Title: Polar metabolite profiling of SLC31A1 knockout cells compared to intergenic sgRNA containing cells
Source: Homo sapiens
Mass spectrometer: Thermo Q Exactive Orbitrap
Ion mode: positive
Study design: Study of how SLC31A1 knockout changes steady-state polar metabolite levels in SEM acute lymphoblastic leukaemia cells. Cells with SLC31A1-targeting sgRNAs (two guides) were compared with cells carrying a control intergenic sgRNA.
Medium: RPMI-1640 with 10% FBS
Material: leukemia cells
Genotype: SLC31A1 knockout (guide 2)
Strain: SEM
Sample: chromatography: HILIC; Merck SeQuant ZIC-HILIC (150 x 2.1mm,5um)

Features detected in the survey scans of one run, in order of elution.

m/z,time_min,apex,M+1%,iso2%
162.132,13.03,1.4e5,-,-
212.014,13.03,1.1e5,-,-
586.993,13.05,2.2e5,27,20
152.056,13.05,1.6e5,-,-
621.317,13.05,9.6e4,-,-
988.823,13.07,1.7e5,-,-
545.982,13.07,1.1e5,-,-
213.000,13.09,1.9e5,-,-
243.011,13.09,1.2e5,-,-
988.703,13.13,1.7e5,-,-
933.777,13.19,1.2e5,-,-
399.100,13.21,1.1e5,-,-
988.526,13.23,1.5e5,-,-
405.027,13.25,1.2e5,-,-
247.166,13.29,4.4e5,-,-
988.761,13.29,1.5e5,-,-
109.101,13.35,2.3e5,-,-
659.824,13.39,9.7e4,-,-
279.011,13.43,1.0e5,-,-
190.050,13.47,1.4e5,-,-
714.892,13.49,2.2e5,-,-
405.199,13.55,1.6e5,-,-
216.632,13.57,2.4e5,25,-
254.996,13.57,1.5e5,-,-
714.558,13.59,2.2e5,-,-
193.095,13.59,1.5e5,-,-
714.641,13.65,2.4e5,-,-
176.092,13.67,1.2e5,-,-
714.808,13.69,2.6e5,-,-
714.975,13.69,1.3e5,-,-
779.517,13.71,1.4e5,-,-
338.341,13.71,1.4e5,-,-
988.585,13.71,1.1e5,-,-
218.186,13.73,5.0e5,-,-
779.608,13.73,1.2e5,-,-
84.081,13.75,2.2e5,-,-
714.725,13.77,2.5e5,-,-
154.130,13.77,1.4e5,-,-
136.100,13.79,3.8e5,-,-
199.091,13.79,1.2e5,-,-
286.055,13.81,2.0e5,-,-
366.214,13.81,1.9e5,-,-
555.146,13.83,5.5e5,24,-
276.071,13.83,3.2e5,-,-
137.116,13.83,3.1e5,-,-
194.045,13.83,2.4e5,-,-
212.056,13.83,1.7e5,-,-
129.102,13.83,1.5e5,-,-
385.072,13.83,1.1e5,-,-
360.032,13.85,8.9e5,12,5
304.066,13.85,6.8e5,15,-
154.124,13.85,5.2e5,-,-
366.040,13.85,3.3e5,17,-
258.061,13.85,1.4e5,-,-
714.475,13.85,1.3e5,-,-
425.140,13.85,9.8e4,-,-
90.095,13.87,5.7e5,-,-
135.088,13.87,1.3e5,-,-
388.022,13.87,1.3e5,-,-
186.961,13.99,1.0e5,-,-
130.097,14.13,6.7e5,-,-
199.144,14.13,1.3e5,-,-
70.065,14.15,2.7e5,-,-
75.075,14.17,1.2e5,-,-
150.027,14.17,1.1e5,-,-
185.116,14.19,2.2e5,-,-
138.105,14.21,4.0e5,-,-
277.199,14.21,3.1e5,-,-
157.108,14.23,2.5e5,-,-
175.180,14.25,3.6e5,-,-
175.131,14.25,2.0e5,-,-
175.103,14.25,1.3e5,-,-
175.111,14.27,6.6e5,-,-
175.108,14.27,3.6e5,-,-
159.096,14.27,1.5e5,-,-
175.125,14.29,7.0e5,-,-
185.118,14.31,4.7e5,-,-
155.107,14.31,4.4e5,9,-
186.133,14.31,1.1e5,-,-
710.219,14.31,1.0e5,-,-
184.130,14.32,9.4e5,-,-
386.206,14.32,2.8e5,-,-
207.109,14.32,2.4e5,-,-
219.083,14.32,2.0e5,-,-
185.058,14.32,1.5e5,-,-
169.134,14.32,1.1e5,-,-
124.041,14.32,9.8e4,-,-
83.060,14.34,1.1e6,-,-
116.071,14.34,6.3e5,-,-
160.181,14.34,2.2e5,-,-
138.105,14.36,9.4e5,-,-
70.065,14.36,5.6e5,-,-
175.058,14.36,3.6e5,-,-
168.138,14.36,2.7e5,-,-
157.108,14.36,2.4e5,-,-
122.084,14.36,1.9e5,-,-
127.098,14.36,1.9e5,-,-
253.096,14.36,1.6e5,-,-
238.115,14.36,1.3e5,-,-
229.091,14.36,1.1e5,-,-
217.107,14.36,9.5e4,-,-
167.104,14.38,8.3e5,-,-
187.131,14.38,3.0e5,-,-
75.075,14.38,2.8e5,-,-
714.559,14.38,2.5e5,-,-
167.116,14.38,1.5e5,-,-
175.091,14.38,1.3e5,-,-
262.144,14.38,1.3e5,-,-
131.101,14.38,1.3e5,-,-
175.136,14.38,1.1e5,-,-
177.119,14.38,1.1e5,-,-
197.101,14.40,3.4e5,-,-
199.180,14.40,1.5e5,-,-
234.185,14.40,1.4e5,-,-
263.104,14.40,9.5e4,-,-
175.105,14.42,1.8e5,-,-
396.214,14.42,1.7e5,-,-
173.137,14.42,1.5e5,-,-
185.141,14.42,1.4e5,-,-
185.112,14.42,1.0e5,-,-
147.168,14.46,3.2e5,-,-
714.726,14.46,1.9e5,-,-
185.059,14.46,1.8e5,-,-
112.112,14.46,1.6e5,-,-
186.134,14.48,1.2e5,-,-
122.006,14.48,9.5e4,-,-
112.087,14.50,2.0e5,-,-
224.128,14.54,1.0e5,-,-
252.163,14.56,1.6e5,-,-
129.139,14.74,9.9e5,-,-
189.135,14.76,7.2e5,7,-
145.108,14.82,1.3e5,-,-
214.071,14.90,1.0e5,-,-
714.643,14.94,1.2e5,-,-
73.065,14.96,1.4e5,-,-
714.725,15.02,1.4e5,-,-
72.081,15.20,7.9e5,-,-
193.095,15.20,2.1e5,-,-
147.080,15.48,1.2e5,-,-
336.915,15.50,1.3e5,-,-
234.149,15.50,1.1e5,-,-
148.060,15.54,2.1e5,-,-
236.077,15.54,1.4e5,-,-
262.888,15.56,9.0e5,-,-
166.071,15.56,3.7e5,-,-
284.870,15.56,3.7e5,-,-
364.836,15.56,1.9e5,-,-
342.854,15.58,4.1e5,-,-
325.896,15.58,1.1e5,-,-
306.852,15.58,1.1e5,-,-
212.085,15.60,1.8e5,-,-
90.055,15.66,1.7e5,-,-
417.865,15.76,1.5e5,-,-
261.121,15.78,5.2e5,-,-
277.094,15.94,1.2e5,-,-
119.081,15.94,1.2e5,-,-
173.117,15.96,1.7e5,-,-
311.944,16.32,1.4e5,-,-
280.983,16.53,1.1e5,-,-
378.900,16.65,1.3e5,-,-
375.937,16.67,2.2e5,-,-
176.103,16.71,1.1e5,-,-
221.017,16.75,1.0e5,-,-
117.066,16.77,1.2e5,-,-
710.076,16.89,1.0e5,-,-
212.087,16.93,1.7e5,-,-
274.994,16.95,1.4e5,-,-
351.937,16.99,2.3e5,-,-
197.017,17.05,1.7e5,-,-
256.983,17.07,1.4e5,-,-
72.081,17.09,9.8e5,-,-
89.107,17.09,6.4e5,-,-
452.880,17.09,1.7e5,-,-
209.069,17.15,1.3e5,-,-
164.103,17.15,1.2e5,-,-
163.071,17.21,1.3e5,-,-
193.095,17.23,3.8e5,-,-
250.051,17.37,6.9e5,-,-
129.139,17.49,6.9e5,-,-
143.040,17.49,5.6e5,-,-
75.055,17.49,1.8e5,-,-
105.066,17.49,1.1e5,-,-
297.960,17.53,2.1e5,-,-
198.001,17.53,1.4e5,-,-
273.960,17.55,1.1e5,-,-
374.903,17.61,3.4e5,-,-
438.841,17.61,1.2e5,29,-
335.157,17.61,1.0e5,-,-
165.087,17.69,6.9e5,6,-
144.927,17.71,4.9e5,-,-
186.944,17.73,2.5e5,13,-
296.926,17.73,2.1e5,-,-
202.068,17.73,9.7e4,-,-
119.040,17.75,1.4e5,-,-
250.891,17.75,1.3e5,-,-
362.897,17.75,1.0e5,-,-
218.948,17.75,1.0e5,-,-
292.908,17.77,1.7e5,-,-
226.936,17.77,1.6e5,-,-
290.884,17.77,1.2e5,-,-
358.879,17.79,1.2e5,-,-
128.914,17.89,1.4e5,-,-
405.199,17.91,2.1e5,-,-
316.188,17.93,3.9e5,-,-
250.177,17.93,1.6e5,-,-
194.115,17.97,6.0e5,-,-
484.894,17.97,1.6e5,-,-
84.963,17.97,1.1e5,-,-
128.916,17.99,5.7e5,-,-
128.945,17.99,4.6e5,-,-
296.051,17.99,2.0e5,-,-
256.059,18.01,1.5e5,-,-
128.914,18.03,9.7e5,-,-
128.991,18.03,8.6e5,-,-
169.949,18.03,2.9e5,-,-
932.700,18.03,2.0e5,-,-
292.908,18.03,1.8e5,-,-
118.089,18.03,9.6e4,-,-
866.757,18.05,3.1e5,-,-
235.080,18.05,2.4e5,-,-
236.072,18.05,2.2e5,-,-
855.764,18.05,1.6e5,-,-
813.772,18.05,1.6e5,-,-
235.012,18.05,1.6e5,-,-
740.782,18.05,1.4e5,-,-
815.746,18.05,1.3e5,-,-
352.899,18.05,1.3e5,-,-
203.223,18.05,9.6e4,-,-
180.964,18.07,5.1e5,-,-
487.841,18.07,4.6e5,-,-
749.799,18.07,3.2e5,-,-
488.841,18.07,2.9e5,-,-
634.818,18.07,2.9e5,-,-
959.754,18.07,2.4e5,-,-
497.855,18.07,2.3e5,-,-
274.890,18.07,2.1e5,-,-
954.681,18.07,2.1e5,-,-
104.008,18.07,2.0e5,-,-
316.920,18.07,2.0e5,-,-
979.765,18.07,1.8e5,-,-
793.764,18.07,1.7e5,-,-
897.756,18.07,1.4e5,-,-
464.843,18.07,1.1e5,-,-
102.974,18.07,9.9e4,-,-
354.895,18.09,1.0e6,-,-
884.792,18.09,1.0e6,-,-
169.980,18.09,8.7e5,-,-
694.846,18.09,5.5e5,-,-
541.819,18.09,5.4e5,-,-
844.772,18.09,4.5e5,-,-
780.800,18.09,4.4e5,-,-
561.827,18.09,4.3e5,-,-
742.755,18.09,4.2e5,-,-
778.827,18.09,4.1e5,-,-
826.738,18.09,4.0e5,-,-
252.025,18.09,4.0e5,-,-
731.750,18.09,3.2e5,-,-
791.791,18.09,3.0e5,-,-
572.805,18.09,2.5e5,-,-
571.850,18.09,2.3e5,49,-
862.808,18.09,2.1e5,-,-
226.936,18.09,1.7e5,-,-
823.293,18.09,1.7e5,93,-
655.329,18.09,1.6e5,-,-
848.718,18.09,1.6e5,-,-
939.746,18.09,1.4e5,-,-
824.763,18.09,1.3e5,-,-
73.196,18.09,1.2e5,-,-
72.758,18.09,1.0e5,-,-
720.773,18.11,9.4e5,-,-
764.736,18.11,9.1e5,-,-
928.756,18.11,4.9e5,-,-
610.863,18.11,4.6e5,-,-
696.818,18.11,4.6e5,-,-
466.841,18.11,4.2e5,-,-
707.809,18.11,3.6e5,-,-
853.791,18.11,3.4e5,-,-
603.819,18.11,3.1e5,-,-
875.773,18.11,3.1e5,-,-
718.801,18.11,3.1e5,-,-
802.782,18.11,2.9e5,-,-
213.146,18.11,2.6e5,-,-
140.068,18.11,2.6e5,-,-
528.854,18.11,2.5e5,-,-
937.774,18.11,2.3e5,-,-
842.799,18.11,2.0e5,-,-
526.831,18.11,2.0e5,-,-
886.763,18.11,1.9e5,-,-
870.699,18.11,1.9e5,-,-
464.856,18.11,1.6e5,-,-
215.125,18.11,1.4e5,-,-
762.763,18.11,1.2e5,-,-
317.916,18.11,1.2e5,-,-
822.792,18.13,1.1e6,14,-
906.774,18.13,1.0e6,-,-
800.810,18.13,9.7e5,20,-
782.773,18.13,7.2e5,-,-
804.756,18.13,7.0e5,-,-
398.884,18.13,6.1e5,-,-
711.755,18.13,5.7e5,-,-
550.838,18.13,4.5e5,-,-
623.827,18.13,4.4e5,-,-
625.786,18.13,4.2e5,-,-
499.827,18.13,4.0e5,-,-
612.837,18.13,3.9e5,-,-
917.765,18.13,3.5e5,-,-
833.783,18.13,3.5e5,-,-
687.800,18.13,3.0e5,-,-
864.782,18.13,2.8e5,-,-
601.847,18.13,2.7e5,-,-
84.963,18.13,2.6e5,-,-
583.810,18.13,2.3e5,-,-
758.818,18.13,2.1e5,-,-
253.059,18.13,2.1e5,-,-
667.791,18.13,1.9e5,-,-
709.782,18.13,1.7e5,-,-
302.905,18.13,1.5e5,-,-
751.771,18.13,1.4e5,-,-
442.900,18.13,1.3e5,-,-
698.764,18.15,7.6e5,-,-
605.791,18.15,5.6e5,-,-
166.975,18.15,4.6e5,-,-
990.756,18.15,4.6e5,-,-
769.809,18.15,3.8e5,-,-
643.837,18.15,3.7e5,-,-
729.791,18.15,3.3e5,-,-
519.838,18.15,3.1e5,-,-
950.736,18.15,2.9e5,-,-
895.782,18.15,2.6e5,-,-
358.918,18.15,2.6e5,-,-
105.042,18.15,2.1e5,-,-
946.790,18.15,1.7e5,-,-
413.265,18.15,1.4e5,-,-
885.794,18.15,1.3e5,-,-
393.862,18.15,1.2e5,-,-
356.913,18.15,1.2e5,-,-
624.329,18.15,1.2e5,-,-
700.794,18.15,9.9e4,-,-
760.791,18.16,6.9e5,-,-
234.905,18.16,5.6e5,-,-
665.819,18.16,4.5e5,-,-
685.828,18.16,4.0e5,-,-
234.927,18.16,3.6e5,-,-
727.819,18.16,3.2e5,-,-
274.935,18.16,3.0e5,-,-
274.922,18.16,2.8e5,-,-
674.836,18.16,2.5e5,-,-
771.781,18.16,2.5e5,-,-
784.733,18.16,2.4e5,-,-
435.855,18.16,2.4e5,-,-
234.821,18.16,2.1e5,-,-
948.764,18.16,1.9e5,-,-
274.789,18.16,1.7e5,-,-
837.718,18.16,1.4e5,-,-
248.931,18.16,1.2e5,-,-
699.794,18.16,1.2e5,-,-
162.953,18.16,1.1e5,-,-
418.871,18.16,1.0e5,-,-
213.109,18.18,7.4e5,-,-
968.774,18.18,5.4e5,-,-
678.767,18.18,4.3e5,-,-
581.837,18.18,3.8e5,-,-
811.801,18.18,3.8e5,-,-
539.847,18.18,3.2e5,-,-
817.719,18.18,2.4e5,-,-
656.801,18.18,2.1e5,-,-
910.720,18.18,1.9e5,-,-
413.860,18.18,1.8e5,-,-
645.810,18.18,1.8e5,-,-
157.083,18.18,1.7e5,-,-
112.112,18.18,1.6e5,-,-
559.855,18.18,1.4e5,-,-
245.233,18.18,1.2e5,-,-
170.950,18.20,2.5e5,-,-
209.973,18.20,2.4e5,-,-
907.777,18.20,1.3e5,-,-
253.931,18.20,9.8e4,-,-
286.928,18.22,2.8e5,-,-
378.879,18.22,1.5e5,-,-
615.812,18.22,1.3e5,-,-
128.993,18.24,7.9e5,-,-
131.107,18.24,1.1e5,-,-
855.763,18.24,9.8e4,-,-
484.843,18.26,1.2e5,-,-
140.971,18.28,4.2e5,-,-
160.181,18.28,2.3e5,-,-
433.330,18.28,1.5e5,-,-
219.174,18.28,9.8e4,-,-
128.916,18.30,3.6e5,-,-
84.911,18.32,1.3e5,-,-
228.007,18.36,2.1e5,-,-
146.980,18.36,1.3e5,-,-
268.902,18.38,1.6e5,-,-
686.754,18.38,9.5e4,-,-
334.873,18.40,2.1e5,-,-
674.746,18.40,1.4e5,-,-
224.912,18.40,1.3e5,-,-
331.002,18.40,9.7e4,-,-
184.920,18.42,8.8e5,-,-
356.855,18.42,7.2e5,4,7
